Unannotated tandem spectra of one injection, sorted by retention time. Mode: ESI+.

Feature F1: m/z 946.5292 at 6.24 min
{577.300 <100> / 263.140 <91> / 412.221 <80> / 462.240 <75> / 716.410 <71> / 315.169 <67> / 569.333 <67> / 525.309 <62> / 831.468 <53> / 229.155 <51>}

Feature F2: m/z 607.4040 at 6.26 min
{607.406 <100> / 431.316 <10> / 171.120 <6> / 161.132 <6> / 111.117 <5> / 137.065 <4> / 86.096 <4> / 227.176 <4> / 241.202 <4> / 165.090 <4>}

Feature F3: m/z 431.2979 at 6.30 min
{431.301 <100> / 165.090 <25> / 177.095 <8> / 119.087 <7> / 133.111 <6> / 101.066 <5> / 167.073 <5> / 166.020 <5> / 368.223 <5> / 201.074 <5>}

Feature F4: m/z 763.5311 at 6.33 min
{393.262 <100> / 391.244 <45> / 394.262 <41> / 392.248 <24> / 393.195 <8> / 120.081 <6> / 175.078 <6> / 148.001 <4> / 723.328 <4> / 139.039 <4>}

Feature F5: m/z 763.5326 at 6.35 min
{393.260 <100> / 391.240 <29> / 394.263 <22> / 395.255 <4> / 392.246 <4> / 367.249 <3> / 187.002 <3> / 245.229 <3> / 177.021 <2> / 291.198 <2>}

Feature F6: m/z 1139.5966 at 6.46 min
{520.340 <100> / 521.348 <26> / 542.326 <21> / 184.075 <10> / 104.107 <9> / 522.345 <4> / 543.318 <3> / 520.231 <3> / 184.036 <2> / 544.342 <2>}

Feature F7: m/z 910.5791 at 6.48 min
{542.324 <100> / 104.107 <39> / 543.326 <24> / 483.252 <23> / 520.334 <12> / 521.344 <9> / 484.257 <6> / 483.201 <6> / 184.069 <5> / 244.134 <5>}

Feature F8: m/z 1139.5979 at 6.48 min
{520.338 <100> / 521.343 <18> / 104.108 <12> / 542.314 <8> / 483.266 <3> / 520.272 <3> / 175.146 <3> / 231.255 <2> / 642.256 <2> / 306.275 <2>}

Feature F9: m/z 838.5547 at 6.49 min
{542.323 <100> / 104.108 <32> / 543.332 <32> / 483.242 <31> / 105.107 <9> / 485.274 <8> / 484.242 <8> / 162.054 <7> / 324.096 <7> / 544.324 <7>}

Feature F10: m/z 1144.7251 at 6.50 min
{520.342 <100> / 521.344 <32> / 522.342 <15> / 184.080 <4> / 542.322 <4> / 543.329 <4> / 520.250 <3> / 551.166 <2> / 332.118 <2> / 563.390 <2>}

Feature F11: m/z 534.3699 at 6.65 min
{534.371 <100> / 145.032 <7> / 98.981 <6> / 501.940 <6> / 360.304 <5> / 141.100 <5> / 137.093 <5> / 184.073 <5> / 207.088 <5> / 110.073 <5>}

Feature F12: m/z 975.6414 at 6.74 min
{496.342 <100> / 497.351 <27> / 393.265 <13> / 394.258 <9> / 184.075 <9> / 478.328 <8> / 496.257 <5> / 459.235 <5> / 336.198 <5> / 124.016 <5>}

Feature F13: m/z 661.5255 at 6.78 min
{279.231 <100> / 297.242 <22> / 280.235 <20> / 261.219 <16> / 121.100 <9> / 298.251 <9> / 485.368 <9> / 187.140 <7> / 243.207 <7> / 329.269 <7>}

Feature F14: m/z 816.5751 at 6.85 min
{544.335 <100> / 104.108 <40> / 545.338 <34> / 485.263 <31> / 486.266 <8> / 518.328 <4> / 546.360 <4> / 522.365 <3> / 544.485 <3> / 520.324 <2>}

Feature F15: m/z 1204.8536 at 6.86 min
{544.339 <100> / 545.342 <42> / 522.355 <42> / 104.110 <14> / 547.348 <6> / 523.358 <6> / 247.069 <5> / 683.509 <4> / 531.256 <4> / 546.339 <4>}

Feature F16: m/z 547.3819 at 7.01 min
{547.382 <100> / 184.072 <19> / 104.107 <2> / 125.000 <1> / 185.075 <1> / 530.362 <1> / 145.106 <1> / 156.107 <1> / 162.137 <1> / 341.315 <1>}

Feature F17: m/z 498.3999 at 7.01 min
{184.074 <100> / 89.061 <24> / 177.109 <17> / 133.084 <17> / 104.105 <13> / 496.343 <10> / 185.078 <9> / 98.983 <7> / 239.145 <6> / 182.114 <6>}

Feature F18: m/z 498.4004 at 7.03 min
{184.074 <100> / 133.088 <25> / 89.062 <17> / 99.116 <12> / 124.998 <11> / 327.200 <9> / 184.047 <9> / 177.115 <8> / 104.110 <7> / 97.103 <7>}

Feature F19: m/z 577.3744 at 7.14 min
{137.060 <100> / 177.091 <99> / 161.060 <52> / 203.072 <43> / 191.106 <42> / 233.082 <23> / 466.342 <21> / 178.091 <19> / 163.077 <16> / 202.062 <13>}

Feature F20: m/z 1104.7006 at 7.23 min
{482.324 <100> / 341.303 <29> / 464.311 <18> / 483.331 <17> / 342.319 <7> / 465.309 <7> / 484.335 <6> / 310.310 <5> / 690.264 <5> / 482.259 <4>}

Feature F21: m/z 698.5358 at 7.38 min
{346.271 <100> / 347.218 <32> / 375.250 <27> / 347.275 <23> / 376.259 <6> / 349.238 <5> / 348.220 <4> / 349.273 <3> / 347.148 <3> / 695.505 <2>}

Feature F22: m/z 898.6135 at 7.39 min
{546.357 <100> / 104.107 <30> / 547.359 <28> / 487.279 <25> / 488.274 <7> / 546.270 <7> / 375.243 <4> / 548.362 <3> / 181.121 <3> / 267.215 <3>}

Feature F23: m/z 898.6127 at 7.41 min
{546.352 <100> / 547.357 <32> / 104.109 <21> / 487.282 <18> / 548.356 <8> / 105.106 <8> / 443.248 <7> / 347.279 <7> / 488.269 <7> / 575.307 <6>}

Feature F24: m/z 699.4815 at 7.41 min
{346.272 <100> / 347.220 <90> / 375.248 <48> / 347.270 <41> / 554.434 <21> / 376.256 <14> / 293.196 <12> / 349.239 <12> / 697.513 <10> / 306.278 <9>}

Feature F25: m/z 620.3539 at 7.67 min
{540.006 <100> / 165.092 <73> / 477.986 <37> / 558.011 <33> / 443.314 <25> / 475.991 <24> / 455.985 <17> / 199.022 <17> / 444.321 <16> / 393.978 <16>}

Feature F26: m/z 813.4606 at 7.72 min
{377.265 <100> / 337.275 <15> / 378.270 <13> / 413.171 <6> / 387.163 <6> / 414.177 <5> / 264.243 <4> / 121.104 <4> / 338.277 <4> / 184.078 <4>}

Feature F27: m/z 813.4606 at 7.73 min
{377.267 <100> / 378.270 <25> / 337.280 <14> / 387.160 <8> / 443.188 <7> / 388.162 <6> / 338.280 <6> / 379.272 <6> / 245.224 <5> / 413.177 <5>}

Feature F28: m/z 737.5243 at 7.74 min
{378.271 <100> / 379.271 <84> / 377.267 <70> / 380.277 <28> / 409.202 <14> / 383.248 <11> / 337.270 <9> / 411.212 <6> / 413.198 <6> / 245.228 <5>}

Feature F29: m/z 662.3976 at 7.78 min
{377.265 <100> / 662.406 <50> / 309.240 <22> / 378.270 <13> / 310.243 <5> / 226.009 <4> / 436.346 <4> / 279.225 <4> / 377.152 <4> / 243.176 <3>}

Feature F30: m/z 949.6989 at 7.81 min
{383.368 <100> / 384.371 <32> / 263.235 <19> / 401.386 <13> / 337.275 <12> / 141.022 <10> / 243.213 <9> / 264.247 <9> / 299.278 <9> / 245.224 <8>}

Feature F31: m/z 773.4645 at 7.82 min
{379.157 <100> / 331.170 <61> / 403.155 <49> / 405.211 <48> / 363.165 <42> / 380.159 <36> / 453.198 <32> / 393.134 <31> / 403.191 <30> / 421.195 <29>}

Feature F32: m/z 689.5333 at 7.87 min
{377.266 <100> / 378.269 <24> / 335.255 <17> / 331.227 <12> / 332.227 <8> / 336.261 <5> / 333.225 <4> / 379.273 <3> / 155.109 <2> / 337.275 <1>}

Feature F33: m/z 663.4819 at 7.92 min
{663.487 <100> / 349.234 <10> / 661.478 <8> / 307.233 <7> / 196.959 <7> / 443.273 <6> / 350.237 <6> / 227.174 <5> / 263.214 <5> / 133.085 <5>}

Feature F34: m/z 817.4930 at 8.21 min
{379.282 <100> / 380.282 <32> / 339.293 <24> / 415.195 <12> / 265.253 <11> / 184.074 <9> / 389.172 <8> / 445.197 <8> / 817.487 <7> / 381.288 <7>}

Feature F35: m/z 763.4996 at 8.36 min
{763.496 <100> / 133.086 <16> / 405.295 <11> / 379.293 <10> / 135.118 <10> / 184.073 <10> / 380.290 <10> / 89.064 <9> / 409.243 <8> / 667.457 <8>}

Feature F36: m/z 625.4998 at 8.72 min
{622.030 <100> / 623.044 <22> / 279.230 <14> / 540.002 <14> / 109.101 <9> / 559.013 <5> / 477.992 <5> / 261.228 <5> / 290.929 <4> / 540.999 <4>}

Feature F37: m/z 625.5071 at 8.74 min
{622.030 <100> / 623.028 <37> / 540.004 <14> / 279.237 <7> / 243.212 <6> / 477.988 <6> / 475.996 <5> / 393.973 <5> / 558.021 <5> / 621.935 <4>}

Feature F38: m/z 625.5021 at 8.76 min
{622.033 <100> / 623.033 <27> / 540.007 <12> / 477.988 <9> / 541.007 <7> / 475.997 <5> / 279.229 <4> / 393.969 <4> / 558.039 <4> / 261.220 <4>}

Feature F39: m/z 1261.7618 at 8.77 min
{366.140 <100> / 204.090 <19> / 367.144 <15> / 186.077 <8> / 368.146 <3> / 691.231 <3> / 327.187 <2> / 556.513 <2> / 634.630 <2>}

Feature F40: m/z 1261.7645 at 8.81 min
{366.139 <100> / 367.142 <14> / 204.087 <12> / 186.073 <5> / 573.533 <3> / 368.147 <3> / 205.093 <2> / 572.527 <2> / 528.193 <2> / 690.228 <2>}

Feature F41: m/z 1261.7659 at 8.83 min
{366.139 <100> / 204.085 <20> / 367.140 <13> / 572.531 <7> / 186.076 <5> / 368.142 <5> / 205.093 <2> / 369.153 <2> / 528.195 <1> / 1261.757 <1>}

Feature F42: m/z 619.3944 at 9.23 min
{540.010 <100> / 477.998 <35> / 477.976 <32> / 558.017 <32> / 413.983 <22> / 331.956 <21> / 181.122 <21> / 163.117 <19> / 455.980 <17> / 393.973 <15>}

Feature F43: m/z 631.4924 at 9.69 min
{333.239 <100> / 321.238 <36> / 334.241 <16> / 189.165 <8> / 253.150 <8> / 250.134 <7> / 197.107 <7> / 313.231 <7> / 293.165 <7> / 322.195 <6>}

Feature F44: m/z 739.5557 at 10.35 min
{739.554 <100> / 389.251 <67> / 447.295 <61> / 115.076 <55> / 175.126 <45> / 313.198 <37> / 505.337 <37> / 117.092 <32> / 621.415 <31> / 563.376 <28>}

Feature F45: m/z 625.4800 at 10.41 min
{622.028 <100> / 623.026 <42> / 393.975 <12> / 558.017 <11> / 477.991 <8> / 541.007 <8> / 394.971 <7> / 622.967 <6> / 540.010 <6> / 282.258 <6>}

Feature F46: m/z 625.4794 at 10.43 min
{622.035 <100> / 623.040 <26> / 540.003 <13> / 622.966 <6> / 413.970 <5> / 289.945 <5> / 625.480 <4> / 477.988 <4> / 332.238 <4> / 393.973 <4>}

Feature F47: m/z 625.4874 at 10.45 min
{622.028 <100> / 623.032 <20> / 540.005 <15> / 477.994 <9> / 413.974 <6> / 621.962 <5> / 109.105 <4> / 539.943 <4> / 575.239 <4> / 558.005 <4>}

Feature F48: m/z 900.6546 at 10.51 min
{117.092 <100> / 215.147 <90> / 244.168 <80> / 273.187 <70> / 186.125 <64> / 302.205 <61> / 175.132 <59> / 157.104 <59> / 157.120 <58> / 115.077 <57>}

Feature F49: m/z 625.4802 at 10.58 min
{622.032 <100> / 623.027 <41> / 558.019 <14> / 540.001 <13> / 475.993 <10> / 290.930 <9> / 129.062 <8> / 478.991 <7> / 372.247 <6> / 125.999 <6>}

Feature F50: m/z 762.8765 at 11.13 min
{637.485 <100> / 638.483 <50> / 639.486 <14> / 244.161 <12> / 233.178 <12> / 215.144 <10> / 247.832 <10> / 226.950 <9> / 233.155 <8> / 738.505 <8>}

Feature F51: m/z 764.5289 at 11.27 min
{764.535 <100> / 305.872 <19> / 496.327 <13> / 267.177 <13> / 233.173 <12> / 438.291 <11> / 467.308 <10> / 216.921 <10> / 554.372 <10> / 244.161 <10>}

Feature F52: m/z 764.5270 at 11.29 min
{764.531 <100> / 244.169 <14> / 467.308 <13> / 273.184 <13> / 389.254 <13> / 248.165 <13> / 215.143 <11> / 525.347 <11> / 233.175 <11> / 438.778 <10>}

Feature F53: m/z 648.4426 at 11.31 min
{648.442 <100> / 621.411 <14> / 233.177 <14> / 447.293 <12> / 186.124 <11> / 409.264 <11> / 389.247 <10> / 244.168 <10> / 313.194 <10> / 215.147 <9>}

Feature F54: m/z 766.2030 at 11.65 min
{764.527 <100> / 764.191 <75> / 639.499 <60> / 640.495 <20> / 409.264 <19> / 186.124 <14> / 737.491 <10> / 496.830 <8> / 331.220 <8> / 380.253 <8>}

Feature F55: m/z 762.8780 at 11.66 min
{639.498 <100> / 186.124 <36> / 640.499 <28> / 409.268 <27> / 247.828 <23> / 244.165 <22> / 380.247 <21> / 438.285 <20> / 737.516 <16> / 467.311 <15>}

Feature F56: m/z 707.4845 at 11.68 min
{639.500 <100> / 640.502 <45> / 641.504 <10> / 337.273 <8> / 90.977 <6> / 359.253 <5> / 360.267 <4> / 325.205 <3> / 639.368 <3> / 339.088 <2>}

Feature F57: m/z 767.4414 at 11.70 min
{639.498 <100> / 640.501 <60> / 764.205 <24> / 764.855 <22> / 765.195 <21> / 764.535 <19> / 641.496 <18> / 101.074 <10> / 389.255 <8> / 639.384 <8>}

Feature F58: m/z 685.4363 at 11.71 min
{685.432 <100> / 685.340 <8>}

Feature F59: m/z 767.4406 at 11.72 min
{639.498 <100> / 640.500 <32> / 101.071 <26> / 641.499 <13> / 764.192 <12> / 764.855 <11> / 764.534 <9> / 359.246 <7> / 765.184 <6> / 765.525 <4>}

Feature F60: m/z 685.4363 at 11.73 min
{685.436 <100> / 685.337 <4> / 685.280 <1>}

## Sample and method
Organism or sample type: Mus musculus
Mass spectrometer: maXis
Preparation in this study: Fecal extracts analysed by LC-MS/MS on a maXis qTOF instrument; solvent blanks were run between samples.
Method: maXis qTOF, LC-MS/MS
Treatment: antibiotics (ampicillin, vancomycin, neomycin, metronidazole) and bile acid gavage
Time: 24 hours
Material: feces
Study: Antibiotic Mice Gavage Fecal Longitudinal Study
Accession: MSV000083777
